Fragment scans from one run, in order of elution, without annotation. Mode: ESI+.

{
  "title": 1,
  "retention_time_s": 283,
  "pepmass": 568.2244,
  "ms2": [[545.2061,100],[527.1976,65],[411.2204,57],[447.2414,42],[429.2314,25],[393.2092,24],[355.2577,19],[546.2148,12],[180.1009,11],[412.2244,11],[465.2469,11],[563.2222,11],[565.3681,9],[466.2708,8],[430.2267,8],[299.1241,7],[373.2657,7],[547.2047,7],[147.1160,7],[394.2142,7],[509.1934,7],[566.3635,7],[565.3414,7],[451.2391,7],[545.9213,6],[469.3305,6],[565.2953,6],[241.2031,6]]
}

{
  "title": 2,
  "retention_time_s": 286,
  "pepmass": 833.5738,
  "ms2": [[407.2785,100],[371.2589,65],[373.2733,53],[355.2629,49],[389.2684,48],[353.2466,37],[408.2813,29],[391.2795,25],[374.2761,22],[372.2614,17],[356.2640,15],[390.2743,15],[335.2369,13],[431.2794,12],[833.5787,10],[337.2550,9],[354.2545,6],[392.2872,6],[375.2774,5],[409.2835,5],[405.2588,5],[173.1308,4],[343.2625,4],[425.2863,4]]
}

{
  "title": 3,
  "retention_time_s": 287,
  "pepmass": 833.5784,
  "ms2": [[389.2696,100],[407.2787,96],[373.2727,81],[355.2630,69],[353.2484,56],[371.2577,55],[390.2692,31],[391.2828,24],[372.2579,21],[408.2812,20],[356.2666,18],[374.2769,17],[335.2359,14],[425.2875,14],[431.2805,13],[409.2827,12],[354.2490,12],[175.1142,11],[833.5764,10],[261.1853,9],[263.1631,9],[427.2653,8],[313.2119,8],[197.1336,8],[392.2833,8],[816.5728,8],[447.2420,7],[159.1133,7]]
}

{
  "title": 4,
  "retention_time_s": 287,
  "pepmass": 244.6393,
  "ms2": [[242.1349,100],[233.1331,85],[224.1239,55],[160.1291,18],[153.0578,15],[243.1041,15],[197.1113,13],[163.0756,9],[203.1033,9],[243.1348,9],[121.0997,8],[160.0637,8],[176.0830,8],[107.0872,7],[149.0555,7],[171.0861,7],[181.0448,7],[196.0927,7],[173.1338,7],[205.1177,7],[213.1639,7],[215.0997,7],[229.0756,7],[94.0704,6],[105.0691,6],[185.1304,6],[211.0459,6],[81.0695,6]]
}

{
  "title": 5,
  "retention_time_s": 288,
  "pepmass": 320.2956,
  "ms2": [[320.2950,100],[228.2312,26],[91.0537,8],[263.1702,4],[311.6932,3],[162.0224,2],[300.1721,2],[318.6582,2],[232.1244,2],[269.1521,2],[89.0574,2],[91.0373,2],[283.2124,2],[273.1540,2],[275.1946,2],[121.0989,2],[212.2389,2],[240.1339,2],[245.1098,2],[228.1937,2],[258.1497,2],[277.1602,2],[198.1345,1],[249.1521,1],[308.1257,1],[169.0947,1],[208.1254,1],[229.2325,1]]
}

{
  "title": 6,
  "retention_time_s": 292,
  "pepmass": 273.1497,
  "ms2": [[250.1353,100],[241.1170,35],[232.1239,29],[223.1184,24],[262.1429,22],[271.1499,20],[183.0859,20],[257.1563,20],[180.0973,19],[119.0865,17],[159.1171,16],[215.0628,16],[193.0409,15],[210.9376,15],[252.7833,15],[189.1017,14],[155.0791,14],[190.0925,13],[205.1042,13],[93.0691,12],[144.0694,12],[259.1334,12],[128.1027,12],[153.0876,12],[157.0758,12],[249.1170,12],[196.0892,11],[200.1121,11]]
}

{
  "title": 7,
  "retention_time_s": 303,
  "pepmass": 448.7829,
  "ms2": [[447.2421,100],[355.2630,73],[437.2780,70],[373.2693,44],[429.2252,43],[410.2560,42],[428.2672,34],[410.7527,30],[419.2688,29],[411.2177,27],[356.2728,21],[374.2789,16],[401.2442,16],[135.1137,15],[421.2632,15],[365.2004,15],[392.2911,15],[335.2433,14],[419.7822,14],[147.1173,13],[430.2268,13],[412.2263,12],[152.0391,12],[400.2529,12],[446.2571,12],[211.1529,12],[241.1906,12],[294.2633,12]]
}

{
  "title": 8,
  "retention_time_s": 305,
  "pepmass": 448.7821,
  "ms2": [[355.2591,100],[447.2346,52],[419.2595,36],[437.2706,36],[373.2667,35],[429.2329,31],[418.7646,29],[428.2680,26],[353.2468,22],[410.2520,22],[427.2607,21],[411.2260,20],[157.0999,20],[161.1367,19],[427.2177,19],[181.1242,17],[391.2793,17],[445.2216,17],[159.1138,17],[409.7476,16],[436.2704,16],[374.2790,15],[184.1155,13],[337.2495,13],[418.2630,13],[436.7678,12],[392.2498,11],[335.2324,11]]
}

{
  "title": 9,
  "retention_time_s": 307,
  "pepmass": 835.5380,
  "ms2": [[429.2623,100],[431.2803,53],[447.2716,24],[430.2645,24],[835.5361,22],[373.2784,18],[355.2616,17],[631.9101,13],[630.3955,10],[374.2820,10],[432.2773,9],[353.2472,9],[632.4208,8],[389.2682,8],[356.2692,8],[427.2247,7],[448.2761,6],[631.4026,5],[391.2804,5],[465.2518,5],[371.2625,5],[407.2783,4],[630.8963,4]]
}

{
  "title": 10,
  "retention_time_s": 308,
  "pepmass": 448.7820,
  "ms2": [[409.2495,100],[436.2647,87],[355.2628,70],[447.2332,67],[373.2735,64],[447.2674,64],[429.2426,63],[356.2682,52],[437.2780,41],[427.2157,36],[145.1034,32],[159.1168,32],[419.2565,31],[435.2461,31],[371.2623,30],[374.2686,30],[391.2824,30],[215.1431,29],[446.3504,29],[226.1705,26],[428.2975,26],[445.2201,26],[409.7589,25],[356.2297,24],[418.2597,24],[411.2508,24],[392.2856,23],[410.2913,23]]
}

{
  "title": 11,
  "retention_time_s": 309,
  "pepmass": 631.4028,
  "ms2": [[631.4044,100],[355.2626,55],[373.2753,54],[429.2286,38],[481.2524,31],[353.2463,29],[447.2426,26],[463.2343,25],[465.2525,22],[374.2750,21],[371.2641,19],[411.2133,19],[356.2649,18],[464.2443,15],[391.2831,15],[335.2406,14],[628.3591,14],[629.3867,13],[622.3857,13],[249.1829,12],[337.1408,12],[621.8922,12],[409.1982,12],[628.3383,11],[605.3965,11],[427.2151,10],[201.1667,9],[207.1413,9]]
}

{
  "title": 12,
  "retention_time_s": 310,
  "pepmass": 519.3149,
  "ms2": [[519.3120,100],[447.2916,47],[448.2965,11],[517.2759,4],[449.2989,4],[289.2209,3],[163.1155,3],[499.9834,3],[393.2092,3],[147.1115,3],[481.3020,2],[516.2570,2],[171.0852,2],[502.3049,2],[171.1291,2],[306.1647,2],[480.2795,2],[495.2958,2],[506.3785,2]]
}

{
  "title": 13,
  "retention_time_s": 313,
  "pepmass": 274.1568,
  "ms2": [[263.1472,100],[272.1541,61],[260.1415,54],[274.1539,51],[233.1312,48],[254.1464,35],[224.1239,35],[213.1683,29],[256.1613,27],[268.1831,27],[157.0232,24],[250.1275,24],[235.1142,23],[137.0937,21],[242.1347,20],[259.1397,20],[262.8779,20],[146.0536,19],[196.0925,19],[108.0892,18],[191.1084,18],[261.0847,18],[85.0609,17],[187.1556,17],[245.1364,17],[168.1359,16],[192.0387,16],[149.1309,15]]
}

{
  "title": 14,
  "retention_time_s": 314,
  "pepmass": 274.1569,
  "ms2": [[224.1227,100],[272.1550,74],[263.1448,52],[233.1311,42],[154.9901,23],[260.1433,20],[210.1089,19],[256.1597,19],[82.0218,18],[182.1040,17],[209.1211,16],[195.0319,16],[178.0947,15],[190.0946,15],[245.1357,15],[250.1316,15],[166.0815,14],[247.8420,14],[241.1158,14],[262.8060,14],[95.0869,13],[112.9874,13],[215.1216,13],[145.0835,13],[181.1044,13],[225.1234,13],[254.1169,13],[254.1384,13]]
}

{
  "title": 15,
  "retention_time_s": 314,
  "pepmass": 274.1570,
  "ms2": [[272.1599,100],[251.1421,76],[224.1253,75],[263.1500,70],[233.1349,54],[215.1222,50],[85.0651,38],[254.1467,35],[161.1343,29],[204.1151,27],[225.1343,26],[141.0693,25],[242.1291,22],[212.0642,21],[271.1305,21],[148.1201,21],[119.0874,19],[185.0458,19],[213.1333,19],[173.0939,19],[255.1726,19],[95.0811,18],[177.0835,18],[241.1268,18],[247.0765,18],[110.9962,17],[131.9754,17],[187.1454,17]]
}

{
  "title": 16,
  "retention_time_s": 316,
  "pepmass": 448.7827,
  "ms2": [[446.2769,100],[447.2437,81],[437.2762,65],[446.7788,62],[355.2654,47],[411.2200,33],[429.2282,30],[437.7766,29],[436.2646,24],[410.2552,17],[410.7624,16],[438.2751,12],[419.2719,12],[448.7828,12],[159.1144,11],[428.7750,10],[436.7689,10],[337.2496,9],[428.2740,9],[393.2820,8],[401.2533,8],[413.2611,8],[431.2348,8],[438.7784,8],[119.0826,7],[181.0948,7],[356.2643,7],[409.2466,7]]
}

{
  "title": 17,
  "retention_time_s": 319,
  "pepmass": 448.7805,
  "ms2": [[447.2403,100],[446.2782,93],[437.2725,75],[446.7804,53],[429.2321,34],[410.2690,34],[419.2636,28],[428.2654,23],[445.2662,22],[373.2703,22],[429.2663,21],[437.7853,20],[185.0998,18],[253.1501,18],[447.1939,18],[281.8611,17],[393.2053,16],[435.2455,16],[215.1763,16],[436.2562,15],[227.0965,15],[155.0890,14],[390.2865,14],[391.2885,14],[430.2247,14],[161.1290,14],[429.3244,13],[436.7770,13]]
}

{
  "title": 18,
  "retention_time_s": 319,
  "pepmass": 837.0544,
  "ms2": [[431.2760,100],[429.2596,29],[632.4120,19],[432.2802,18],[632.9143,17],[430.2610,9],[633.4206,8],[355.2591,6],[373.2750,6],[433.2787,4],[407.2826,4]]
}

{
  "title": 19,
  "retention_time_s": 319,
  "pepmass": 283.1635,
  "ms2": [[224.1243,100],[233.1301,65],[215.1172,40],[272.1590,30],[260.1462,27],[206.1133,18],[263.1425,17],[274.1591,17],[271.1259,16],[161.1305,16],[242.1378,16],[254.1412,15],[191.1083,15],[218.1265,13],[232.1241,13],[213.0266,13],[217.1254,12],[233.0847,12],[251.1501,12],[145.0985,11],[223.1116,11],[223.0607,10],[265.1503,10],[201.1190,10],[113.1273,10],[226.1906,9],[236.1189,9],[283.1614,9]]
}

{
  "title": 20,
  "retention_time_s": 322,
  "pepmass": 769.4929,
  "ms2": [[279.2317,100],[355.2636,18],[280.2346,14],[373.2730,13],[391.2849,9],[374.2788,7],[123.1171,5],[209.1543,5]]
}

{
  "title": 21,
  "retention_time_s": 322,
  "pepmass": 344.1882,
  "ms2": [[344.1857,100],[239.1456,81],[223.1673,42],[222.1844,35],[326.1767,29],[155.1445,17],[240.1551,17],[280.1661,16],[284.1711,13],[255.1441,12],[139.0199,11],[122.0251,8],[327.1931,8],[325.2354,8],[238.1644,8],[240.1889,7],[239.0907,7],[95.0927,7],[342.1295,7],[149.1366,6],[237.1362,6],[297.1219,6],[241.1421,6],[256.1455,6],[308.1693,6],[137.0657,6],[327.1605,6],[308.1868,5]]
}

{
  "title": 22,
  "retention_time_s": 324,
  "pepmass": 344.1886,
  "ms2": [[239.1470,100],[344.1915,100],[326.1741,46],[222.1843,43],[223.1649,34],[240.1943,23],[255.1460,21],[284.1699,20],[280.1800,16],[155.1416,15],[327.1603,14],[327.1815,14],[328.1647,14],[223.1887,13],[109.1014,12],[240.1539,12],[258.1547,12],[163.1513,11],[140.0287,11],[309.1631,10],[133.0636,10],[169.1078,10],[237.1331,9],[171.0642,9],[161.1354,9],[139.0205,9],[246.1828,9],[283.2582,8]]
}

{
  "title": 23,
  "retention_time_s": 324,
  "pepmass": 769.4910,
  "ms2": [[279.2318,100],[373.2708,21],[280.2339,19],[355.2662,17],[371.2552,12],[374.2841,8],[353.2463,8],[137.1324,7],[391.2845,6],[405.2636,5],[95.0832,5],[261.2224,4]]
}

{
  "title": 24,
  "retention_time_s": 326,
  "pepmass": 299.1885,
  "ms2": [[299.1877,100],[79.0546,10],[110.0693,10],[111.0782,10],[276.1302,10],[153.0947,8],[250.1378,8],[202.1672,7],[257.1435,7],[166.0292,7],[279.1831,7],[234.1257,7],[245.2244,7],[259.1207,7],[283.1758,7],[223.1678,7],[81.0686,6],[109.1008,6],[135.1189,6],[149.0915,6],[229.1515,6],[277.6975,6],[277.1607,6],[282.2762,6],[136.0844,6],[188.0346,5],[202.1082,5],[93.0697,5]]
}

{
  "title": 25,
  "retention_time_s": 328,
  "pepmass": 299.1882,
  "ms2": [[299.1916,100],[279.2283,35],[287.1431,25],[121.0996,23],[252.1007,23],[270.1321,20],[85.0560,18],[138.9835,18],[110.0703,18],[127.1105,18],[163.1497,18],[122.0684,17],[131.0871,16],[166.9809,16],[187.0453,15],[257.0938,15],[151.1117,14],[154.9690,14],[252.1826,14],[256.9334,14],[253.1214,13],[261.1155,13],[175.1530,12],[189.0450,12],[213.1271,12],[261.1445,11],[275.1227,11],[276.1348,11]]
}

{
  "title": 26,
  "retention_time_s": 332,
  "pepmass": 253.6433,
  "ms2": [[242.1354,100],[224.1240,80],[206.1160,44],[226.0966,31],[186.0915,29],[189.0421,28],[160.0638,26],[183.1248,25],[172.0739,24],[232.1028,24],[145.1045,24],[152.0634,24],[161.0911,24],[161.1307,24],[200.1559,23],[156.0614,22],[179.0955,22],[187.0129,22],[231.2042,22],[233.1303,22],[195.0549,21],[196.0941,20],[251.1372,20],[128.1230,18],[131.0882,18],[155.0381,18],[209.0539,18],[217.0911,18]]
}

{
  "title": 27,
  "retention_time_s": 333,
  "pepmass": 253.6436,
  "ms2": [[224.1229,100],[242.1391,50],[233.1315,45],[176.0804,26],[206.1153,19],[215.1190,17],[197.1069,14],[233.0731,11],[196.1161,8],[241.1358,8],[217.0703,8],[182.0964,8],[188.1039,8],[221.8365,7],[175.0776,7],[193.0408,7],[244.8362,7],[251.1434,7],[214.1536,7],[144.0640,6],[219.7744,6],[162.0600,6],[211.1145,6],[170.0737,6],[236.1400,6],[145.1015,5],[153.0730,5],[197.0485,5]]
}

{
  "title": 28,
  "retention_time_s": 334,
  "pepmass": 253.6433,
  "ms2": [[224.1207,100],[233.1315,73],[251.1394,35],[242.1335,27],[211.1190,25],[215.0591,25],[183.0851,24],[197.1108,24],[206.1200,21],[157.0659,19],[244.7888,17],[215.1845,16],[203.0988,15],[122.1037,14],[169.0705,14],[199.0905,14],[145.0622,13],[245.1875,13],[170.0792,12],[187.0529,12],[135.0122,11],[215.1153,11],[160.1166,10],[196.0951,10],[205.0945,10],[122.0306,10],[107.0855,10],[177.1237,10]]
}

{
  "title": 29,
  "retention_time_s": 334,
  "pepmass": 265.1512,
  "ms2": [[242.1348,100],[224.1260,90],[233.1313,69],[215.1192,34],[263.1504,25],[251.1390,24],[169.0700,21],[254.1418,20],[243.1399,14],[170.0768,11],[206.1138,10],[207.0528,9],[265.1508,8],[245.1406,8],[167.0763,8],[145.1003,7],[164.0767,7],[173.1354,7],[217.0777,7],[225.1272,7],[119.0873,6],[178.0809,6],[109.0987,6],[212.1096,6],[157.0682,6],[183.0853,6],[253.8320,6],[174.0953,5]]
}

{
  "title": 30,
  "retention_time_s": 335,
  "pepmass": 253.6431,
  "ms2": [[242.1349,100],[224.1252,91],[233.1321,69],[251.1426,50],[215.1244,31],[206.1100,26],[207.0181,25],[171.0789,21],[183.0990,19],[217.0831,17],[144.0930,17],[236.2970,16],[83.0847,16],[236.1359,15],[241.1378,15],[158.0756,15],[176.0727,15],[198.0910,14],[107.0881,14],[189.0647,14],[200.1053,14],[145.0963,13],[161.0880,13],[250.1299,13],[235.1087,13],[81.0707,12],[148.0624,12],[199.1492,12]]
}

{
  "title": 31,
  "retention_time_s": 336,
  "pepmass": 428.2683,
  "ms2": [[355.2613,100],[373.2731,38],[428.2677,32],[411.2202,23],[356.2667,16],[410.2571,11],[426.3215,10],[374.2770,8],[393.2045,6],[412.2246,5],[419.2616,5],[401.2546,5],[410.7602,5],[145.1012,4],[213.1655,4]]
}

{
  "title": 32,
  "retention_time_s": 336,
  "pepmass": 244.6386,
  "ms2": [[242.1354,100],[233.1300,86],[224.1253,70],[215.1201,30],[197.1052,10],[107.0884,9],[129.0705,8],[206.1087,8],[159.1126,8],[169.0696,6],[207.0481,5],[239.0652,4],[146.0580,4],[211.1159,4]]
}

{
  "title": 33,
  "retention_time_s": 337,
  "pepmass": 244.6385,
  "ms2": [[233.1307,100],[242.1350,92],[224.1243,39],[215.1212,28],[183.0849,8],[243.1367,7],[170.0748,7],[196.0893,6],[206.1136,6],[93.0684,6],[222.8570,6],[235.1100,6],[199.0631,6],[185.1291,5],[197.1133,5],[160.1200,4],[203.0632,4],[154.0602,4],[226.1207,4],[119.0155,4],[141.0206,4],[220.1197,4],[150.0388,4],[230.9752,4],[176.0797,4]]
}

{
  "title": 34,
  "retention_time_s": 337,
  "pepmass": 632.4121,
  "ms2": [[355.2621,100],[632.4098,53],[465.2504,49],[447.2438,48],[623.4045,30],[373.2721,26],[356.2663,20],[411.2250,17],[429.2291,17],[623.8999,16],[428.2684,15],[466.2602,11],[374.2685,11],[448.2462,10],[624.9088,9],[221.1523,8],[337.2590,8],[624.4131,8],[410.2630,8],[483.2635,8],[430.2341,8],[614.8969,8],[419.7610,7],[247.1616,7],[393.2102,7],[623.8506,6],[175.1451,5],[180.1012,5]]
}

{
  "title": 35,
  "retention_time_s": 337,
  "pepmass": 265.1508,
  "ms2": [[242.1357,100],[224.1247,78],[233.1309,68],[254.1472,38],[215.1200,29],[251.1414,17],[206.1144,17],[263.1493,10],[170.0793,10],[234.1348,9],[243.1384,8],[263.1842,7],[107.0842,7],[178.0799,7],[197.1085,6],[176.0819,6],[253.8609,5],[245.1354,5],[147.1191,5],[223.1178,5],[247.1049,5],[254.1068,5],[133.1004,4],[182.0939,4],[214.0956,4],[182.7991,4],[177.0800,4]]
}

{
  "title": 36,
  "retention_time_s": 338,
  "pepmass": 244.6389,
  "ms2": [[242.1374,100],[224.1232,76],[233.1315,60],[206.1136,29],[197.1076,16],[196.0961,12],[95.0864,10],[170.0756,10],[225.1283,9],[203.1055,9],[193.0503,8],[200.1053,8],[107.0862,8],[157.0211,7],[201.1584,6],[181.8963,6],[118.9151,5],[142.0618,5],[201.1248,5],[213.0819,5],[221.1533,5],[163.0646,5],[187.0807,5],[139.0744,5],[145.0582,4],[172.1232,4],[216.1166,4]]
}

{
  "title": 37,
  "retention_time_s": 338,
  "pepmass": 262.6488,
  "ms2": [[224.1245,100],[242.1322,90],[233.1309,60],[215.1196,39],[183.0895,18],[170.0767,17],[254.1447,17],[250.1302,16],[227.1800,15],[185.0479,14],[201.1345,13],[261.1154,12],[224.1815,11],[225.1709,11],[194.0933,11],[228.1994,11],[199.0616,11],[199.0969,11],[163.0706,10],[131.0873,10],[223.0626,10],[119.0821,10],[178.0862,10],[182.0979,10],[211.1477,10],[229.0901,10],[251.1364,9],[253.3183,9]]
}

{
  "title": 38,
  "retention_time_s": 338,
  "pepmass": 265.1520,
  "ms2": [[242.1367,100],[233.1319,52],[224.1245,46],[254.1438,28],[251.1438,22],[215.1200,21],[263.1488,14],[206.1150,11],[203.1027,6],[147.1171,6],[170.0877,6],[159.1141,6],[131.0895,6],[107.0833,5],[183.0854,5],[224.0889,5],[205.0894,5],[219.0556,5],[221.0724,4],[197.1081,4],[253.8562,4]]
}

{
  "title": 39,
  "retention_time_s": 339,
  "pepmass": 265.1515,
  "ms2": [[242.1340,100],[233.1297,99],[224.1251,95],[254.1462,39],[215.1195,29],[263.1517,20],[169.0726,15],[260.1469,11],[206.1135,9],[217.0707,9],[251.1405,9],[190.0918,7],[184.0829,7],[130.0774,6],[145.1013,6],[250.1338,6],[147.1193,6],[197.1003,6],[219.1118,6],[81.0670,5],[231.1723,5],[244.8426,5],[253.1935,5],[245.1439,5],[217.0923,5],[255.2225,5],[142.0765,5],[193.0554,5]]
}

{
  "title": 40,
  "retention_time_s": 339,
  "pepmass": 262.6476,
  "ms2": [[242.1366,100],[233.1314,82],[224.1227,76],[241.0710,24],[81.0671,21],[253.7739,20],[185.0458,19],[217.0725,16],[254.1491,15],[133.1081,15],[167.0728,15],[176.0841,14],[219.0655,14],[251.1377,14],[182.1039,13],[253.1352,13],[240.1393,13],[129.0722,12],[199.0621,12],[119.0891,12],[180.0687,11],[206.1124,10],[207.0493,10],[224.2771,10],[241.0386,10],[107.0896,10],[143.0801,10],[147.1176,10]]
}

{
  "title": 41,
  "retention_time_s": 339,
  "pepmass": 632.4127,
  "ms2": [[355.2665,100],[632.4102,63],[465.2514,62],[623.4101,51],[411.2214,43],[447.2401,40],[373.2696,38],[429.2250,30],[614.9044,22],[429.2726,22],[430.2452,22],[147.1161,21],[227.1416,19],[356.2659,19],[466.2516,18],[624.3783,18],[428.2690,18],[448.2502,18],[435.2183,17],[428.7714,17],[623.9077,17],[437.7747,16],[227.1831,16],[299.1381,16],[550.6203,15],[374.2787,15],[201.1629,14],[598.4924,14]]
}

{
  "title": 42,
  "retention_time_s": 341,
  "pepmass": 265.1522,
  "ms2": [[242.1370,100],[224.1238,65],[233.1309,61],[254.1473,37],[206.1136,22],[263.1514,14],[178.0753,10],[257.1102,8],[207.8198,8],[244.1343,8],[253.7619,8],[262.7696,8],[217.0712,7],[197.1007,7],[177.0862,7],[146.1081,6],[145.1015,6],[213.1599,6],[241.1299,6],[249.1167,5],[207.0642,5],[215.1136,5],[224.0896,5],[243.1383,5],[191.0789,5],[198.1023,5],[169.0705,5],[189.0459,5]]
}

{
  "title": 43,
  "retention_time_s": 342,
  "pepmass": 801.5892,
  "ms2": [[355.2622,100],[373.2733,81],[374.2784,26],[391.2801,26],[356.2640,25],[409.2953,14],[392.2992,10],[390.1567,10],[337.2511,9],[429.2309,9],[180.1001,9],[389.2699,8],[801.5953,8],[371.2649,8],[365.1025,7],[410.3008,7],[465.2440,7],[783.5959,7],[241.1583,7],[448.2414,7],[718.8726,7],[247.1734,6],[215.1826,6],[227.1772,6],[411.2228,6],[190.1334,6],[581.2692,6],[539.2584,6]]
}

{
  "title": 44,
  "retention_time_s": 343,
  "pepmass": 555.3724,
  "ms2": [[131.0708,100],[166.0867,31],[103.0730,22],[555.3714,18],[247.1521,17],[120.0822,14],[355.2615,14],[539.3478,11],[541.2938,11],[305.1969,10],[538.3378,10],[171.1107,9],[189.1119,9],[553.2802,9],[502.3279,8],[225.1671,8],[255.1708,8],[277.2193,8],[373.2756,8],[356.2631,8],[85.0333,7],[520.3437,7],[117.0960,7],[475.3397,7],[553.3652,7],[125.9875,7],[218.0298,7],[291.2179,7]]
}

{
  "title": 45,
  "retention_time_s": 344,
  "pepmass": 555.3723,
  "ms2": [[131.0707,100],[189.1133,33],[120.0811,33],[520.3458,30],[518.3444,27],[305.1948,22],[146.0598,21],[357.2818,21],[132.0753,20],[233.1179,19],[374.7220,19],[103.0736,18],[175.1293,18],[502.3288,17],[529.1716,17],[146.0974,17],[308.9433,17],[465.2611,17],[247.1513,16],[154.1189,15],[220.1598,15],[110.0759,14],[320.1048,14],[324.1879,14],[411.2139,14],[361.1930,14],[435.2410,14],[331.0521,13]]
}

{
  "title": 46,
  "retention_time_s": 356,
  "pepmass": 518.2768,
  "ms2": [[495.2625,100],[449.2591,75],[467.2713,69],[431.2474,68],[413.2355,49],[450.2605,20],[468.2675,17],[496.2604,13],[465.2510,12],[367.1514,11],[515.2866,11],[449.1982,10],[477.2525,10],[268.1772,10],[516.3474,10],[395.1721,10],[485.2744,10],[395.2165,10],[481.2915,9],[159.0802,9],[414.2403,9],[432.2541,9],[180.1005,8],[507.5009,8],[433.2522,8],[494.9895,8],[377.2795,8],[516.2935,8]]
}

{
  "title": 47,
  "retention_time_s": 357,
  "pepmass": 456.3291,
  "ms2": [[456.3315,100],[277.2152,13],[414.2967,11],[85.0285,11],[137.0995,9],[144.0937,9],[413.2604,9],[167.0031,9],[83.0853,8],[147.1232,8],[271.2223,8],[136.1213,8],[348.0027,8],[438.3185,8],[241.1974,8],[363.2628,8],[134.0264,7],[252.1992,7],[261.1260,7],[265.1042,7],[293.1316,7],[81.0675,7],[109.0972,7],[299.0583,7],[363.1570,7],[440.2930,7],[201.1647,7],[340.1893,7]]
}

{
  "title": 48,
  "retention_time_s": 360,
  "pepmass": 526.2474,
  "ms2": [[197.0795,100],[526.2499,26],[151.1098,10],[401.2312,9],[507.3326,9],[119.0837,8],[189.0890,8],[348.2946,8],[109.0978,8],[411.1974,7],[413.2385,7],[261.1331,7],[220.1231,7],[323.1853,7],[383.2257,6],[290.1924,6],[494.3720,6],[429.1931,5],[177.0589,5],[374.2274,5],[471.2066,5],[195.1366,5],[304.0888,5],[126.0220,5],[148.0521,5],[166.0872,5],[231.0817,5],[237.1198,5]]
}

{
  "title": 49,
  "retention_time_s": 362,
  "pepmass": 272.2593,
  "ms2": [[254.2485,100],[224.2347,28],[261.1466,17],[222.1072,14],[217.0803,13],[145.1025,12],[101.0581,11],[195.0646,11],[250.1353,11],[255.2499,11],[135.1204,10],[253.1471,10],[171.0944,9],[222.1458,9],[259.1388,9],[240.1579,9],[211.1214,8],[238.1177,7],[213.8261,5],[213.7510,5]]
}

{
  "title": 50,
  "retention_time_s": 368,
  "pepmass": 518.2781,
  "ms2": [[495.2586,100],[431.2455,55],[413.2334,52],[449.2620,43],[467.2671,28],[496.2676,24],[395.2237,23],[450.2600,23],[414.2364,19],[518.2748,13],[516.3327,11],[432.2541,11],[515.3091,10],[513.2790,10],[396.2300,9],[415.2210,8],[145.0984,7],[161.1312,7],[355.2518,7],[475.3054,7],[391.2892,7],[415.2584,7],[447.2332,6],[496.3749,6],[154.0849,6],[445.2901,6],[319.7495,6],[396.1792,5]]
}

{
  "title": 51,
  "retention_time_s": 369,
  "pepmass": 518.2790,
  "ms2": [[495.2634,100],[431.2470,67],[413.2371,60],[449.2559,60],[467.2645,35],[432.2498,26],[414.2345,25],[496.2677,16],[515.3552,15],[468.2700,12],[497.2718,10],[513.2718,10],[395.2302,9],[450.2523,8],[415.2659,8],[449.2068,7],[255.1239,7],[429.2379,7],[414.2687,7],[431.3280,7],[481.2997,7],[194.1138,6],[511.8289,6],[127.1016,6],[403.7728,6],[151.1474,6],[401.2504,6],[508.0154,6]]
}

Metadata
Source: Mus musculus
Mass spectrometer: maXis
Preparation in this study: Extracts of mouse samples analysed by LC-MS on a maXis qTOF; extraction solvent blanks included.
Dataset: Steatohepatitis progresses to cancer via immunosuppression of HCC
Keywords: HCC, NAFLD, NASH
Accession: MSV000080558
